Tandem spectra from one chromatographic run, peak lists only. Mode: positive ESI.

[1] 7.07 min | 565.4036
102.066=58
117.089=31
124.080=39
133.086=137
144.075=19
146.091=21
177.108=38
221.148=23
232.122=20
261.232=21
285.279=40
333.174=23
375.197=26
377.212=28
394.797=19
419.224=27
458.792=25
519.525=20
533.806=20
545.361=26
556.895=200
557.395=167
557.897=44
558.394=28
559.376=84
559.874=53
563.364=19
565.410=999

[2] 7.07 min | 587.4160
127.149=76
133.084=128
134.090=68
158.091=68
193.081=60
195.100=63
227.178=63
231.175=76
281.187=63
311.251=73
325.198=112
333.205=68
401.154=68
407.246=68
408.366=65
409.352=65
411.359=109
439.351=60
537.293=68
545.347=73
545.718=68
546.364=76
556.908=65
559.378=71
570.464=65
578.909=109
585.498=65
587.421=999

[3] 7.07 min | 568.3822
102.069=46
133.084=181
144.080=36
177.112=112
188.099=45
197.230=59
265.162=39
285.280=36
289.161=38
300.188=36
333.191=52
377.212=47
384.238=37
413.296=37
461.788=37
525.310=47
556.894=329
557.398=232
557.899=97
558.398=42
559.371=181
559.875=50
560.376=55
560.884=48
565.410=786
565.912=844
566.409=350
568.389=999

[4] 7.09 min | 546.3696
133.085=99
177.111=41
210.114=39
333.192=68
334.187=35
353.214=40
377.208=55
395.223=34
399.271=52
401.240=38
436.766=47
437.278=36
439.248=48
439.748=48
440.262=45
443.296=34
463.256=34
534.884=294
535.384=238
535.888=123
536.390=95
537.361=153
537.858=45
538.864=41
543.395=653
543.898=790
544.397=311
546.377=999

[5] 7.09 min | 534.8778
115.073=153
133.083=207
144.082=98
177.109=94
199.128=134
221.136=240
233.116=120
287.193=94
295.691=120
296.191=109
316.681=98
327.760=193
328.255=94
329.309=116
338.656=116
339.715=94
349.768=156
353.208=113
523.852=105
526.370=145
529.844=105
531.366=149
531.858=164
532.344=156
532.380=193
532.845=127
533.339=156
534.883=999

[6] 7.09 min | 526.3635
133.086=58
144.075=55
177.109=108
211.137=43
221.138=56
222.143=52
239.151=51
254.139=42
265.160=68
285.277=82
286.279=40
289.163=49
377.220=72
417.244=61
428.256=101
428.770=51
501.810=42
515.345=265
515.846=201
516.349=87
519.869=55
522.896=58
523.392=55
523.457=43
523.859=999
524.360=986
524.790=42
524.863=399

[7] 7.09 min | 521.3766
102.069=43
111.113=37
133.085=162
177.111=37
221.139=38
241.249=36
254.133=30
265.179=31
285.276=28
333.188=37
406.267=26
414.760=47
417.246=44
463.250=31
501.318=44
507.271=29
512.871=506
513.369=443
513.871=137
514.381=39
515.349=170
515.850=75
516.347=48
519.337=34
521.382=999

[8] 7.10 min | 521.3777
102.066=23
133.085=78
177.111=48
221.137=22
254.141=28
285.278=18
406.245=25
414.763=16
415.259=16
417.242=20
419.223=16
471.326=17
504.360=37
507.489=22
512.873=454
513.372=263
513.871=90
514.370=25
515.348=155
515.851=74
516.348=35
519.310=24
519.377=22
521.384=999

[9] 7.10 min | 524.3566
133.085=121
177.110=110
188.099=74
221.135=62
229.072=61
243.151=44
265.164=50
276.153=54
285.275=48
289.159=76
330.234=46
333.188=45
406.252=62
414.767=100
417.240=73
421.231=42
512.871=504
513.372=406
513.873=196
515.347=411
515.848=274
516.010=42
516.355=131
521.383=999
521.886=758
522.385=346
524.364=968

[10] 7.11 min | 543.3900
97.066=65
102.066=82
114.098=62
117.088=130
136.120=116
149.091=74
189.161=74
215.140=68
221.137=68
257.233=68
281.257=68
333.194=71
337.098=79
368.696=65
377.231=76
423.265=76
445.792=68
446.275=71
498.490=74
519.001=105
534.882=365
535.386=156
537.366=170
537.864=68
538.365=82
540.433=119
541.452=96
543.397=999

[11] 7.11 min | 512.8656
102.069=96
111.071=107
133.085=233
177.091=159
177.112=285
197.224=130
199.125=100
200.133=96
241.246=122
252.166=122
265.164=107
285.272=122
306.241=107
320.186=100
327.765=107
329.306=144
350.294=107
377.204=115
406.249=122
415.752=107
437.810=104
457.322=104
496.422=126
502.331=115
504.359=222
509.840=155
510.820=170
512.868=999

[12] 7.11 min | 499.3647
102.065=60
117.088=41
133.085=111
142.089=27
144.075=52
177.110=77
241.247=40
261.108=28
295.691=27
298.171=34
327.761=31
333.190=26
349.776=36
384.230=57
392.743=37
393.243=49
395.225=48
416.368=27
490.857=746
491.358=426
491.859=144
492.360=99
493.335=289
493.835=231
494.333=65
499.370=999

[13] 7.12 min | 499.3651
117.089=21
127.147=16
133.084=70
177.111=38
188.102=20
210.118=16
221.140=20
222.138=16
254.144=22
285.280=24
295.690=21
329.304=23
371.790=20
377.213=26
384.235=27
392.749=54
393.248=29
395.226=36
395.732=21
482.270=18
490.857=801
491.357=370
491.860=115
492.360=47
493.336=257
493.835=129
494.336=43
499.371=999

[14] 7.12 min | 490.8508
111.883=75
113.132=78
133.084=193
177.110=177
199.125=72
208.034=75
210.124=78
221.138=188
252.168=105
254.141=99
285.272=126
329.294=102
333.181=81
349.777=107
350.275=107
371.788=72
384.234=244
392.747=193
393.249=115
395.221=132
453.341=161
479.312=99
482.346=234
482.842=121
483.331=118
488.326=91
489.326=91
490.855=999

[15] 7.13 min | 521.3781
111.115=81
123.075=88
133.085=109
155.099=88
161.097=77
184.063=77
255.057=77
340.734=84
349.774=81
371.795=84
372.293=88
414.763=88
439.447=81
479.301=88
479.346=102
480.303=123
490.284=81
493.344=102
498.498=84
504.348=84
507.375=84
512.871=533
513.372=242
513.866=84
515.342=252
515.850=189
516.353=165
521.383=999

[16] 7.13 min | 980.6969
89.062=34
95.084=34
104.108=40
117.086=37
129.066=32
133.086=69
141.064=34
157.100=37
219.121=31
222.996=29
227.062=32
253.130=34
265.163=29
293.968=35
309.182=32
365.284=32
399.217=31
407.106=37
442.703=29
504.334=34
515.287=34
606.317=34
645.432=38
881.352=42
963.677=41
964.671=56
976.929=31
980.705=999

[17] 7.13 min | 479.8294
102.065=68
133.085=46
177.110=51
221.135=73
241.252=57
243.150=55
265.165=42
276.152=45
283.177=52
285.279=93
329.302=69
333.190=49
362.218=83
363.224=43
370.734=48
373.215=107
460.335=63
468.845=744
469.344=536
469.845=179
470.352=76
470.844=51
471.321=546
471.822=284
472.325=164
477.356=548
477.857=243
479.835=999

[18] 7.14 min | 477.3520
102.067=29
117.089=33
133.084=210
177.110=77
188.100=31
221.136=45
241.253=30
243.148=30
265.161=45
276.158=32
329.302=30
349.773=34
362.216=57
362.727=32
370.733=86
371.233=44
373.210=114
373.718=39
460.329=40
468.844=999
469.345=594
469.846=239
470.348=48
471.321=488
471.822=161
472.324=85
472.824=38
477.357=939

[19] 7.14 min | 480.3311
111.071=63
133.085=86
177.111=92
221.139=84
232.131=91
254.141=144
265.162=86
276.156=140
286.208=69
298.170=67
329.303=77
333.183=106
362.217=124
370.730=95
371.237=92
373.209=121
373.715=109
419.221=88
468.844=940
469.346=704
469.846=271
471.323=999
471.823=570
472.325=242
477.356=648
477.856=368
478.359=183
480.335=799

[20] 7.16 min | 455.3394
105.069=37
133.084=143
135.114=34
177.112=70
221.134=44
232.129=40
241.250=36
254.143=41
289.163=38
308.225=57
325.288=60
333.190=52
340.206=98
348.723=105
349.773=36
351.198=127
377.208=36
438.319=81
440.361=36
446.830=999
447.332=622
447.835=172
448.335=70
449.307=619
449.810=283
450.308=44
453.321=38
455.343=731

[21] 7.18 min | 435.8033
133.085=79
177.112=83
210.111=105
221.136=79
232.129=78
254.141=72
285.279=79
289.159=79
318.194=109
318.703=71
326.709=72
329.184=180
329.686=62
330.187=95
352.253=65
353.211=65
416.300=115
424.817=468
425.319=314
425.816=138
427.295=999
427.686=63
427.795=639
428.299=151
428.797=73
433.335=128
433.832=132
435.806=708

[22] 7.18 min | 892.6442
133.084=87
177.107=40
204.090=49
223.119=47
225.118=40
229.209=42
233.069=40
257.144=43
274.230=43
277.115=43
285.273=47
309.211=42
327.198=40
348.147=45
361.233=43
417.273=40
434.298=47
543.324=45
574.703=45
737.418=49
743.840=45
751.211=49
784.786=55
826.422=40
875.634=104
888.532=53
889.541=47
892.656=999

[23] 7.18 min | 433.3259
111.073=63
133.085=140
173.079=70
210.117=102
230.149=61
232.128=63
265.162=79
318.196=329
320.190=61
326.709=93
328.219=68
329.185=256
329.684=251
330.254=75
333.190=122
337.680=68
371.285=70
416.827=84
418.354=75
424.819=992
425.318=482
425.820=401
427.295=999
427.798=392
428.304=88
431.260=66
433.331=260

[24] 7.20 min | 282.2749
95.084=86
97.100=67
100.074=48
107.085=49
109.098=53
111.116=107
114.090=81
121.100=124
123.118=55
125.095=76
125.131=62
126.100=44
128.107=172
135.116=113
142.121=121
149.130=124
153.128=46
163.148=70
165.164=56
170.152=94
177.163=74
198.182=62
212.200=81
247.240=476
248.246=81
265.250=374
266.251=101
282.277=999

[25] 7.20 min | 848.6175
110.097=26
121.102=30
133.082=51
193.128=30
206.112=26
207.112=32
221.086=28
221.139=24
243.137=31
309.185=40
310.005=26
329.297=43
347.120=25
376.930=25
515.167=25
516.385=26
544.335=28
565.328=27
644.179=26
648.420=28
674.538=26
778.033=32
815.519=30
831.593=108
832.610=40
833.610=27
845.526=26
848.630=999

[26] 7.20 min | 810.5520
106.060=10
107.088=12
115.058=12
135.073=10
141.055=10
145.033=13
184.070=18
221.133=10
257.074=11
264.160=10
330.304=11
338.119=11
483.345=13
491.359=10
527.344=10
593.369=11
645.472=15
654.540=12
789.578=18
791.565=12
793.535=14
803.955=11
806.608=70
807.611=64
808.542=13
808.618=24
808.918=11
810.562=999

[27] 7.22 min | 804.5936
101.995=17
117.089=16
133.083=16
155.145=18
177.112=16
197.224=16
221.136=16
240.013=16
245.252=19
265.160=15
285.282=15
299.675=18
313.198=18
313.293=16
329.303=23
335.138=16
371.258=17
441.261=22
483.305=19
508.316=20
524.425=20
593.490=17
604.326=20
618.904=16
787.577=102
788.577=34
789.573=16
804.602=999

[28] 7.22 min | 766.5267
307.252=14
745.561=21
762.581=111
763.587=38
764.587=16
766.536=999

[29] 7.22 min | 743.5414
133.085=361
134.090=148
146.091=101
161.115=105
177.110=824
178.121=128
179.131=97
181.119=101
183.102=89
205.091=89
219.116=152
221.139=280
241.249=148
265.164=117
267.161=109
285.275=264
286.276=124
328.197=93
329.308=245
347.316=101
356.127=93
393.112=105
441.268=132
471.209=97
538.377=93
547.323=206
548.336=163
743.550=999

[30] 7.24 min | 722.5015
365.139=16
505.301=11
542.443=13
701.529=12
718.560=54
719.235=13
719.463=18
719.559=61
720.455=11
720.564=19
722.510=999

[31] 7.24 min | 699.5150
131.067=65
133.086=524
134.091=65
161.114=88
175.149=65
177.111=301
178.112=75
197.229=80
219.120=86
221.137=374
222.137=114
239.150=73
265.159=171
285.278=342
286.278=78
309.186=104
329.303=431
354.216=83
373.332=112
409.244=67
418.386=67
459.275=75
503.301=304
504.289=83
567.445=83
696.459=73
697.490=114
699.523=999

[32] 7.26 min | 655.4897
117.089=110
127.146=108
133.085=325
134.085=81
141.161=83
161.117=104
175.093=129
177.110=435
197.222=77
221.136=140
241.253=110
242.256=90
265.159=167
283.169=64
285.279=271
286.278=60
309.189=81
327.199=58
329.303=148
337.104=156
338.107=121
353.214=117
397.250=64
415.250=58
435.371=89
459.280=187
460.280=60
655.498=999

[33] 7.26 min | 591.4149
117.076=82
123.077=75
140.115=85
157.125=78
159.117=71
175.112=75
195.139=82
201.163=71
233.223=75
234.135=92
237.157=71
267.197=78
283.248=71
303.144=82
312.228=75
329.272=88
353.259=78
393.351=129
400.247=75
411.360=999
412.366=221
413.371=105
415.367=85
429.366=146
430.385=99
437.378=71
475.322=75
589.431=238

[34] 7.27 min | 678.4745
119.085=21
142.943=18
161.092=21
182.038=19
198.895=18
201.108=19
209.014=20
244.207=18
291.200=23
337.102=178
338.108=71
365.134=439
366.140=193
367.140=35
435.343=19
509.321=21
548.420=20
574.341=20
657.515=22
667.313=23
671.454=19
674.533=37
675.404=19
675.533=96
675.897=22
676.469=21
676.947=26
678.483=999

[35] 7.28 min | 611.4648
117.091=172
131.068=120
133.085=665
134.087=81
175.095=123
177.110=564
197.222=128
221.135=380
241.250=223
265.165=110
285.277=513
286.281=120
287.183=93
309.193=137
327.204=110
329.301=317
330.312=83
353.217=216
366.161=86
371.229=118
397.240=101
415.249=268
416.246=98
417.360=91
431.388=150
567.446=96
593.465=93
611.470=999

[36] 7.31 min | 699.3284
105.032=257
106.036=43
111.043=63
112.043=28
123.042=140
163.076=27
177.090=999
178.094=180
180.098=21
183.099=36
195.108=18
196.117=18
201.113=31
255.146=23
337.099=37
337.205=29
357.908=18
377.195=651
378.198=138
379.203=51
383.198=21
383.338=21
385.134=18
505.242=25
506.239=38
577.299=114
579.307=22
697.468=24

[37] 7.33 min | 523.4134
125.128=82
131.068=79
133.085=561
135.105=89
141.114=79
142.167=82
147.104=76
161.119=86
167.141=76
177.109=444
195.127=79
197.226=266
221.134=133
239.150=168
241.252=241
283.174=206
285.277=380
286.280=89
295.219=82
309.189=89
327.202=511
328.204=152
329.300=152
479.399=152
507.511=127
521.211=254
521.344=193
523.418=999

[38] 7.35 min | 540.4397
111.117=47
133.085=84
141.162=41
177.111=111
178.119=41
195.122=90
197.229=52
221.135=41
225.100=39
241.250=61
247.187=45
249.132=43
265.164=43
285.278=86
286.278=56
309.182=97
327.199=237
329.304=147
340.921=43
479.397=56
489.474=41
498.997=45
505.406=54
507.496=61
523.418=843
524.424=351
525.427=45
540.444=999

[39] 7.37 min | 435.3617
95.082=47
105.068=53
117.091=63
127.146=53
133.085=478
134.089=57
142.008=47
151.095=55
170.089=49
177.111=237
187.152=61
195.125=84
197.224=133
217.189=49
221.136=112
239.148=639
240.150=59
241.150=74
247.158=47
285.279=196
286.281=86
329.300=90
330.301=74
358.242=49
386.001=51
395.342=76
433.325=57
435.367=999

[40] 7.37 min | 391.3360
89.059=59
90.063=62
117.054=54
121.028=121
125.128=52
133.085=809
133.113=54
134.084=57
151.095=153
154.084=57
162.980=64
177.110=210
179.118=67
184.890=52
195.121=999
195.214=59
196.125=126
197.131=57
251.046=79
267.161=62
269.235=64
285.278=171
293.256=52
303.288=96
329.286=106
377.324=59
389.799=59
391.340=801

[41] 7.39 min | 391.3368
99.118=63
113.135=69
127.143=102
130.076=60
133.012=63
133.085=999
134.095=60
141.161=66
151.096=126
152.094=102
177.111=409
187.154=66
195.061=60
195.121=960
196.124=143
197.225=96
223.124=66
241.255=69
251.046=192
264.157=74
285.275=203
325.258=60
334.160=71
347.317=88
369.223=71
373.276=63
389.411=77
391.338=840

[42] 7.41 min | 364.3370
98.109=32
103.021=42
107.068=35
113.131=32
116.050=33
118.044=32
125.108=45
133.084=139
139.156=35
151.095=999
152.102=68
155.177=33
197.226=32
213.167=44
243.106=33
250.083=38
251.043=36
285.278=45
293.066=32
301.301=35
303.282=32
310.183=35
333.154=32
334.964=32
337.213=38
346.276=35
347.314=656
348.319=73

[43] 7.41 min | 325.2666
91.055=28
111.115=27
139.069=25
149.130=26
192.109=31
285.273=41
286.289=22
303.287=51
308.264=23
325.270=999

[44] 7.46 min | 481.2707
97.064=40
127.971=52
136.121=41
139.886=49
141.112=76
188.186=40
219.036=41
225.160=43
229.218=40
273.259=40
326.790=41
328.316=40
341.108=45
354.317=41
377.330=50
387.221=40
418.364=47
423.314=45
426.338=63
436.368=88
442.314=45
445.327=45
448.373=67
461.365=54
463.490=43
464.410=43
466.388=49
481.276=999

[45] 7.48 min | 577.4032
130.157=105
144.076=113
151.115=105
162.133=97
177.122=97
199.091=97
225.190=93
261.116=109
295.227=197
309.277=862
310.286=189
311.284=109
314.279=129
337.103=214
353.306=129
365.135=125
385.212=97
386.708=101
395.363=133
437.239=137
559.373=145
568.905=258
569.402=109
569.899=129
571.370=149
574.460=101
575.388=205
577.410=999

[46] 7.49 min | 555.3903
111.094=41
133.083=148
146.091=52
153.089=41
177.109=58
201.113=39
208.138=39
227.162=41
266.258=39
309.277=466
310.280=146
311.278=62
327.031=44
339.277=41
414.342=41
510.384=58
540.487=44
541.490=39
542.221=54
543.685=44
546.419=49
546.884=310
547.386=156
549.366=102
549.864=101
552.828=41
553.307=50
555.396=999

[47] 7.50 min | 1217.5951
105.031=29
111.049=27
141.071=27
177.089=45
178.087=26
201.110=45
273.168=47
274.170=28
337.103=24
377.195=48
401.227=41
447.123=27
465.735=25
474.267=28
641.314=52
695.364=50
745.348=33
800.379=31
841.423=27
896.467=26
946.433=36
999.496=35
1212.671=49
1213.632=41
1213.651=40
1214.662=37
1215.663=43
1217.606=999

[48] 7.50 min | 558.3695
123.082=78
133.086=282
163.117=85
175.088=82
184.884=71
231.030=71
249.141=75
309.278=999
310.282=285
313.275=85
337.094=78
371.090=71
386.767=85
515.355=71
519.506=75
537.406=102
546.883=228
547.382=245
547.880=99
548.392=78
549.353=190
549.858=109
550.378=88
555.310=78
555.395=564
555.893=374
556.401=200
558.376=380

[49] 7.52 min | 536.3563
99.011=71
123.117=68
190.169=71
203.177=62
230.152=76
253.145=65
257.201=71
309.277=999
310.279=261
311.256=65
331.262=62
365.143=100
393.215=81
469.846=71
481.274=65
494.506=65
508.284=62
511.036=68
516.805=71
517.424=92
524.868=242
525.375=204
527.346=277
527.851=201
533.380=282
533.885=296
534.382=125
536.361=624

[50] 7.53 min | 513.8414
107.086=53
121.100=70
177.091=115
188.102=49
243.145=53
265.162=62
309.278=999
310.278=213
330.228=49
481.346=63
482.350=63
494.416=72
494.842=63
495.415=77
499.236=53
502.300=63
502.856=435
503.356=287
503.864=113
505.332=449
505.400=49
505.836=187
506.337=53
507.330=70
510.409=137
511.369=772
511.872=462
513.848=844

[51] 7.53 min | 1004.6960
93.069=41
121.101=51
130.073=47
133.102=47
135.116=57
146.108=41
163.071=47
163.155=45
199.108=41
243.118=47
253.111=51
263.169=41
275.159=41
295.135=43
309.278=768
310.280=199
311.285=83
347.172=51
365.128=55
366.211=67
376.286=41
421.222=41
443.172=41
500.297=51
549.253=49
943.608=43
988.697=59
1004.707=999

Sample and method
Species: Homo sapiens
Acquired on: maXis
Preparation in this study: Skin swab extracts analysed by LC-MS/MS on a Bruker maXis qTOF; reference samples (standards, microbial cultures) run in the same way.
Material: skin swab
Study: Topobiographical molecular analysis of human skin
